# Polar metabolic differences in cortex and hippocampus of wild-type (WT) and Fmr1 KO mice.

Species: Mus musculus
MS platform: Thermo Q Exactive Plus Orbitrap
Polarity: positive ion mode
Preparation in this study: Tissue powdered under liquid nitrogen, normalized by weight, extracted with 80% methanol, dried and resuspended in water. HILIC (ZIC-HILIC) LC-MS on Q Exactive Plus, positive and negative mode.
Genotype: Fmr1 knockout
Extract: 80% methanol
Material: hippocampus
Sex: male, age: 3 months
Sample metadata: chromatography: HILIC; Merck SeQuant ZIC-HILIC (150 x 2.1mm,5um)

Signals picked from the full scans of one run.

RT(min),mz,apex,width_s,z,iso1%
11.33,886.787,1.5e5,9,-,-
11.33,932.554,1.5e5,19,-,-
11.33,886.998,1.3e5,15,-,-
11.33,885.212,1.3e5,12,-,-
11.33,930.552,1.2e5,19,-,-
11.33,800.524,1.2e5,25,-,-
11.33,935.884,1.2e5,12,3,144
11.33,987.289,1.2e5,16,-,-
11.33,987.350,1.2e5,12,-,-
11.33,800.429,1.1e5,15,-,-
11.33,886.733,1.0e5,13,-,-
11.33,434.985,1.0e5,20,-,-
11.33,840.847,9.6e4,10,-,-
11.33,990.699,9.4e4,9,-,-
11.33,103.765,8.9e4,20,-,-
11.33,109.849,8.9e4,19,-,-
11.33,103.759,7.4e4,18,-,-
11.35,130.086,3.1e5,22,-,-
11.35,933.386,2.2e5,25,-,-
11.35,989.231,2.1e5,7,-,-
11.35,353.003,1.7e5,20,-,-
11.35,990.818,1.5e5,19,-,-
11.35,936.276,1.5e5,19,-,-
11.35,800.667,1.4e5,17,-,-
11.35,839.700,1.4e5,19,-,-
11.35,936.391,1.3e5,20,-,-
11.35,882.203,1.3e5,12,-,-
11.35,800.572,1.3e5,12,-,-
11.35,985.228,1.1e5,16,-,-
11.35,233.149,8.7e4,13,-,-
11.35,991.411,7.4e4,15,-,-
11.35,109.829,6.2e4,12,-,-
11.35,193.134,5.1e4,18,-,-
11.38,640.045,1.3e5,20,-,-
11.38,991.290,1.2e5,20,-,-
11.38,527.034,1.1e5,10,-,-
11.38,406.145,1.0e5,16,-,-
11.38,103.740,6.6e4,16,-,-
11.40,840.449,3.3e5,25,-,-
11.40,606.084,2.6e5,16,-,-
11.40,840.399,2.5e5,28,-,-
11.40,932.776,2.3e5,7,-,-
11.40,935.939,1.9e5,10,-,-
11.40,989.877,1.6e5,25,-,-
11.40,991.172,1.5e5,23,-,-
11.40,990.995,1.4e5,20,-,-
11.40,885.157,1.1e5,19,-,-
11.40,884.313,9.7e4,7,-,-
11.40,486.064,9.5e4,12,-,-
11.43,988.290,3.7e5,22,-,-
11.43,932.886,3.0e5,23,-,-
11.43,884.999,2.4e5,25,-,-
11.45,987.878,1.7e5,39,-,-
11.45,144.138,8.8e4,66,-,-
11.47,191.139,5.2e5,20,-,-
11.47,330.073,1.7e5,103,-,-
11.50,652.883,4.4e5,13,-,-
11.50,765.516,3.4e5,13,-,-
11.50,792.462,2.8e5,28,-,-
11.50,883.840,1.7e5,28,-,-
11.50,715.450,1.6e5,20,-,-
11.50,693.251,1.6e5,9,-,-
11.50,693.437,1.6e5,10,-,-
11.50,883.998,1.4e5,16,-,-
11.52,765.240,5.5e5,20,-,-
11.52,765.378,5.4e5,6,-,-
11.52,672.667,4.4e5,19,-,-
11.52,792.498,4.3e5,13,-,-
11.52,792.749,4.1e5,17,-,-
11.52,853.535,3.6e5,12,-,-
11.52,887.597,2.9e5,9,-,-
11.52,887.716,2.7e5,15,-,-
11.52,924.453,2.5e5,7,-,-
11.52,924.620,1.9e5,9,-,-
11.55,715.966,5.7e5,10,-,-
11.55,821.924,5.1e5,9,-,-
11.55,716.160,4.4e5,20,-,-
11.55,792.533,4.4e5,19,-,-
11.55,716.193,4.2e5,9,-,-
11.55,964.648,4.1e5,7,-,-
11.55,792.822,3.6e5,9,-,-
11.55,740.099,3.5e5,19,-,-
11.55,821.850,3.4e5,19,-,-
11.55,672.513,3.1e5,10,-,-
11.55,853.575,2.9e5,12,-,-
11.55,853.496,2.8e5,13,-,-
11.55,693.061,2.5e5,16,-,-
11.55,716.225,2.4e5,9,-,-
11.55,821.813,2.2e5,13,-,-
11.55,693.907,2.2e5,15,-,-
11.55,885.946,1.7e5,28,-,-
11.55,822.221,1.6e5,10,-,-
11.57,739.666,5.7e5,9,3,89
11.57,693.750,5.6e5,16,-,-
11.57,693.812,5.2e5,22,-,-
11.57,653.000,4.9e5,7,-,-
11.57,822.035,4.3e5,12,-,-
11.57,672.757,4.2e5,22,-,-
11.57,821.998,3.5e5,12,-,-
11.57,887.636,3.3e5,15,-,-
